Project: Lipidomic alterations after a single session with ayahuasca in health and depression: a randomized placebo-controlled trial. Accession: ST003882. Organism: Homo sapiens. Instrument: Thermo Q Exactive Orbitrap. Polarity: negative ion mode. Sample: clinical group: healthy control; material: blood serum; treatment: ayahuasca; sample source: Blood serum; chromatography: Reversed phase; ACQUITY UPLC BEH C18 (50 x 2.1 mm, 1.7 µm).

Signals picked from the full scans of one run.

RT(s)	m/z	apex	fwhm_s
781	357.2282	2.2e5	6
781	378.1409	2.1e5	6
781	329.1968	1.9e5	5
781	487.2544	1.8e5	6
781	343.2489	1.8e5	9
781	363.1575	1.8e5	10
781	146.8667	3.7e5	8
781	206.9745	3.6e5	19
781	519.1489	3.5e5	92
781	213.0768	3.2e5	52
781	437.1947	3.1e5	33
781	313.1296	2.7e5	19
781	299.2227	2.5e5	6
781	311.2228	2.3e5	11
781	253.1433	2.0e5	10
782	423.1791	4.1e5	64
782	618.2981	4.0e5	15
782	173.8856	3.9e5	18
782	385.1875	2.7e5	36
782	511.3301	2.7e5	41
782	144.8696	2.6e5	19
782	247.1187	2.4e5	7
782	341.2227	2.4e5	27
782	200.9046	2.2e5	14
782	377.1730	2.2e5	4
782	335.2358	2.1e5	18
782	489.2698	1.9e5	7
783	295.0953	3.0e5	51
783	253.1077	2.2e5	12
783	323.0902	1.7e5	7
784	211.9531	3.2e5	15
784	489.2477	3.0e5	23
784	139.0764	2.7e5	16
784	465.2260	2.6e5	20
784	387.1658	2.4e5	16
784	337.1060	2.2e5	10
784	126.9050	2.1e5	4
784	197.9302	4.5e5	28
784	243.0873	3.5e5	92
784	165.0668	2.7e5	34
784	261.1343	2.3e5	21
784	339.1213	2.2e5	17
784	220.9807	2.0e5	4
785	403.2335	2.4e5	15
785	355.1758	2.1e5	11
785	459.2233	2.1e5	9
785	367.2615	2.0e5	13
785	319.1398	2.0e5	9
785	375.2388	2.0e5	6
785	381.1320	1.7e5	7
786	484.3124	4.9e5	18
786	531.2823	2.4e5	26
786	131.0349	2.3e5	6
786	405.2128	2.0e5	7
786	457.2803	1.5e5	4
786	173.0041	4.1e5	23
786	419.2283	2.5e5	9
786	774.5428	2.2e5	9
786	434.9479	2.1e5	6
786	245.1757	1.7e5	10
786	439.2102	1.7e5	8
786	487.2898	1.6e5	6
787	130.9921	4.2e5	10
787	354.0138	3.0e5	24
787	125.0431	2.8e5	21
787	250.9171	2.6e5	21
787	489.1904	2.6e5	10
787	494.2241	2.3e5	7
787	445.2575	2.2e5	15
787	429.2493	2.1e5	11
787	503.2863	1.8e5	8
787	101.0607	1.7e5	8
788	470.2785	4.5e5	18
788	414.9231	4.0e5	16
788	169.0506	3.8e5	18
788	517.3013	2.3e5	17
788	231.1236	2.3e5	16
788	465.1896	2.2e5	6
788	206.9945	1.8e5	8
788	149.0608	1.8e5	6
788	479.3228	1.8e5	6
788	311.2592	1.6e5	6
789	204.9937	4.2e5	18
789	125.0971	2.4e5	11
789	299.1132	2.1e5	9
789	193.9619	4.2e5	30
789	380.0325	3.7e5	23
790	338.9371	3.6e5	11
790	277.9362	2.4e5	21
790	361.0424	2.0e5	14
790	269.1395	1.9e5	7
791	100.9336	4.7e5	82
791	359.9392	4.2e5	17
791	241.0699	3.4e5	15
791	593.2770	3.0e5	24
791	365.9560	2.5e5	13
791	131.0713	2.2e5	11
791	818.5907	2.1e5	4
791	150.0018	2.0e5	11
791	423.2607	2.0e5	4
791	199.0527	2.0e5	6
791	209.0671	3.5e5	27
791	187.0612	3.1e5	38
791	172.1423	2.8e5	15
791	395.1837	2.1e5	4
791	253.1074	2.0e5	8
791	291.1448	1.9e5	9
792	307.9976	2.7e5	11
792	125.0608	2.5e5	17
792	140.9722	2.2e5	13
793	390.0006	4.1e5	13
793	602.9739	3.9e5	15
793	305.1758	3.5e5	18
793	364.9789	2.9e5	13
793	282.9756	2.9e5	9
793	443.0456	2.8e5	16
793	496.9261	2.6e5	9
793	135.0451	2.6e5	23
793	449.0977	2.1e5	17
793	445.2078	1.6e5	9
794	225.9946	3.0e5	21
794	116.9208	2.3e5	43
794	297.0079	2.2e5	9
794	616.3260	2.0e5	13
794	539.3454	4.5e5	19
794	198.9755	4.0e5	18
794	416.9201	3.7e5	18
794	742.5387	2.9e5	22
794	519.2400	2.7e5	12
794	117.0557	2.5e5	8
794	216.9874	2.5e5	9
794	523.9452	2.4e5	7
794	255.0489	2.4e5	8
794	547.3120	2.4e5	12
794	247.1185	2.2e5	5
794	141.0532	1.9e5	12
794	487.2543	1.8e5	6
795	551.0322	3.4e5	10
795	334.9174	2.9e5	19
795	401.1814	2.7e5	9
795	543.2833	2.4e5	11
795	328.8845	2.2e5	14
795	329.2335	1.8e5	9
796	332.9203	4.5e5	18
796	444.9847	4.3e5	11
796	441.9424	3.5e5	15
796	358.9459	3.3e5	12
796	194.9886	2.5e5	20
796	417.2493	2.0e5	5
796	244.0437	1.8e5	8
796	440.9647	4.9e5	17
796	258.9841	4.4e5	21
796	483.0011	3.4e5	18
796	203.0093	3.3e5	13
796	470.2792	3.3e5	16
796	301.1656	3.1e5	13
796	213.1134	2.5e5	12
796	199.0612	2.4e5	13
796	257.0520	2.3e5	5
797	254.9610	4.7e5	14
797	225.0378	2.7e5	8
797	396.9307	2.6e5	7
797	169.0169	2.6e5	22
797	937.8963	2.1e5	9
798	342.9489	4.8e5	13
798	309.0317	4.7e5	21
798	615.3237	3.8e5	21
798	402.9978	3.0e5	13
798	522.9680	2.7e5	13
798	437.0271	2.4e5	11
798	149.0094	2.2e5	11
798	319.0336	2.0e5	10
798	487.2904	1.9e5	8
798	101.0608	1.6e5	8
798	343.1399	1.6e5	6
798	613.0020	3.5e5	13
798	388.0297	3.5e5	11
798	709.0210	3.2e5	16
798	519.0310	3.1e5	24
798	547.9898	3.0e5	11
798	333.1917	2.3e5	11
798	550.9209	2.1e5	5
798	440.9500	1.9e5	4
799	818.5908	3.4e5	22
799	208.9348	3.4e5	15
799	560.9883	3.2e5	14
799	303.0399	3.0e5	15
799	401.9995	3.0e5	16
799	376.9539	2.7e5	17
799	523.3307	2.7e5	10
799	320.9969	2.3e5	14
799	255.9487	2.2e5	6
799	127.0399	2.0e5	4
799	473.2387	2.0e5	9
799	419.2286	1.9e5	9
799	588.9582	1.5e5	5
800	306.0265	4.3e5	18
800	424.9520	4.2e5	12
800	141.0123	3.7e5	11
800	416.9745	3.6e5	11
800	205.9618	3.1e5	11
800	140.9722	2.6e5	30
800	299.1862	2.4e5	5
800	418.9693	2.3e5	12
800	678.9569	2.3e5	16
801	373.0104	4.8e5	14
801	383.0140	3.5e5	20
801	500.9389	2.8e5	9
801	454.9399	2.5e5	6
801	425.0534	2.4e5	6
801	196.9514	2.0e5	11
801	529.0375	1.9e5	10
801	386.9824	2.8e5	11
801	229.0446	2.8e5	18
801	352.9776	2.6e5	9
801	412.8959	2.4e5	14
801	220.9809	2.3e5	16
801	361.1869	1.7e5	7
801	384.9873	1.6e5	6
802	216.9868	4.3e5	26
802	462.9687	3.6e5	13
802	341.1966	2.1e5	4
802	180.9400	1.9e5	4
803	197.9629	3.9e5	7
803	206.9803	3.4e5	13
803	129.9757	3.2e5	12
803	257.0521	2.8e5	4
803	256.9457	2.1e5	10
803	188.9717	3.3e5	11
803	351.0158	3.3e5	11
803	412.9498	2.4e5	4
803	373.2229	2.0e5	11
803	395.9821	2.0e5	4
804	688.9885	4.1e5	12
804	389.0764	3.4e5	21
804	516.9347	3.3e5	12
804	510.9181	3.0e5	13
804	385.0018	2.9e5	19
804	183.0329	2.8e5	9
804	623.9758	2.2e5	17
804	222.9765	2.1e5	6
804	127.9965	1.7e5	24
805	498.9667	4.1e5	6
805	492.9612	4.0e5	16
805	361.9895	3.8e5	21
805	832.9118	3.6e5	10
805	692.9974	3.3e5	10
805	418.9353	3.2e5	6
805	738.9593	3.0e5	12
805	314.9278	2.7e5	11
805	286.0030	2.5e5	47
805	658.9508	2.3e5	4
805	173.9573	1.9e5	12
805	598.9544	1.9e5	5
805	489.2473	1.9e5	10
805	159.0147	1.7e5	6
806	509.0049	4.7e5	9
806	216.9151	4.5e5	4
806	219.9990	4.2e5	20
806	234.9756	4.0e5	24
806	590.9392	3.6e5	9
806	580.9693	3.6e5	12
806	542.9911	3.4e5	17
806	260.9460	3.1e5	9
806	276.9312	2.8e5	9
806	452.9405	2.8e5	8
806	270.9748	2.7e5	9
806	569.9503	2.6e5	10
806	301.0022	2.6e5	22
806	367.9965	2.5e5	13
806	464.9689	1.7e5	4
806	301.1294	1.7e5	6
806	754.9366	4.5e5	11
806	750.9095	4.4e5	4
806	732.9451	4.2e5	8
806	583.0295	3.3e5	9
806	516.9511	3.3e5	6
806	584.9915	2.8e5	5
806	617.9588	2.8e5	9
806	508.9368	2.7e5	7
806	433.0191	2.6e5	8
806	351.9511	1.6e5	6
807	427.0018	4.7e5	11
807	204.0263	4.3e5	26
807	763.0125	3.6e5	6
807	189.0072	3.5e5	14
807	188.0104	3.5e5	13
807	814.9434	3.4e5	10
807	157.0355	3.2e5	28
807	830.9211	3.2e5	12
807	361.9798	3.0e5	12
807	691.9736	2.9e5	14
807	601.0052	2.9e5	12
807	687.0268	2.1e5	4
807	422.9909	1.8e5	6
808	605.0238	4.9e5	12
808	672.9347	4.6e5	9
808	502.9878	4.2e5	10
808	189.9795	4.1e5	14
808	610.9947	3.9e5	9
808	618.9771	3.6e5	19
808	352.9180	2.4e5	6
808	630.9583	2.3e5	16
808	211.1340	1.9e5	6
808	173.0042	1.9e5	5
808	243.1599	1.8e5	15
808	461.0060	1.7e5	7
809	764.9747	3.3e5	8
809	652.9312	2.5e5	6
809	198.1135	2.2e5	10
809	757.9978	2.1e5	7
809	666.9945	1.8e5	6
809	640.9805	1.8e5	4
809	188.0050	2.6e5	16
809	700.9797	2.1e5	5
810	428.9150	4.2e5	15
810	748.9192	3.9e5	11
810	209.9688	2.8e5	5
810	365.1369	2.2e5	15
810	509.2521	2.1e5	6
810	457.2456	1.8e5	7
811	756.9955	4.7e5	14
811	525.0195	3.3e5	12
811	445.2441	3.1e5	12
811	363.0074	3.0e5	12
811	409.1635	2.5e5	12
811	351.1217	2.0e5	7
811	536.9741	3.9e5	15
811	362.0158	2.2e5	10
811	172.1423	2.1e5	14
811	139.0069	2.0e5	16
812	375.1657	1.9e5	10
813	534.9851	2.5e5	5
813	429.2487	2.1e5	8
813	361.2234	1.6e5	10
813	694.9630	1.5e5	5
814	333.1554	2.8e5	7
814	259.1187	2.5e5	11
814	359.2077	2.3e5	7
814	239.1288	2.3e5	11
814	245.1029	2.2e5	10
814	275.1501	2.2e5	16
814	487.2545	1.6e5	7
814	627.0180	1.2e5	12
814	531.3171	4.5e5	7
814	473.2755	4.3e5	9
814	489.2699	4.0e5	4
814	475.2548	3.3e5	10
814	478.2290	3.1e5	5
814	508.2393	2.9e5	7
814	491.2489	2.8e5	4
814	459.2599	2.7e5	12
814	389.2179	2.5e5	8
814	773.9762	2.5e5	7
814	589.3586	2.5e5	4
814	317.1968	2.5e5	10
814	371.2074	2.5e5	11
814	477.2705	2.2e5	9
814	461.2753	2.1e5	10
814	459.2245	2.0e5	8
814	543.2829	1.8e5	4
814	236.9715	1.6e5	18
814	501.3063	1.4e5	5
815	433.2444	1.7e5	10
815	419.2289	1.7e5	13
815	403.2333	1.5e5	5
815	285.2072	1.5e5	10
815	379.0546	1.5e5	7
815	234.1579	1.5e5	7
816	220.0106	3.2e5	12
816	403.1970	3.0e5	10
816	255.1236	2.3e5	4
816	327.1806	1.9e5	11
816	230.0279	1.5e5	11
817	264.9460	4.4e5	17
817	221.9992	3.9e5	23
817	162.0195	2.4e5	24
817	473.2388	1.8e5	11
817	375.2386	1.7e5	13
817	129.9757	1.6e5	7
817	763.0119	1.6e5	7
817	225.1133	1.4e5	6
817	343.1395	1.3e5	5
817	319.1761	1.0e5	6
817	125.8997	2.4e5	7
817	301.1656	1.3e5	11
817	100.9335	1.3e5	10
817	215.9940	1.1e5	7
818	401.2176	2.5e5	14
818	433.2080	2.0e5	14
818	301.1291	1.4e5	6
818	467.2871	1.3e5	11
818	283.1549	1.1e5	7
819	331.1397	2.7e5	15
819	389.1815	2.1e5	11
819	494.2239	1.9e5	8
819	503.2856	1.4e5	4
819	122.0248	1.0e5	13
819	361.9798	9.8e4	4
820	776.6140	2.4e5	4
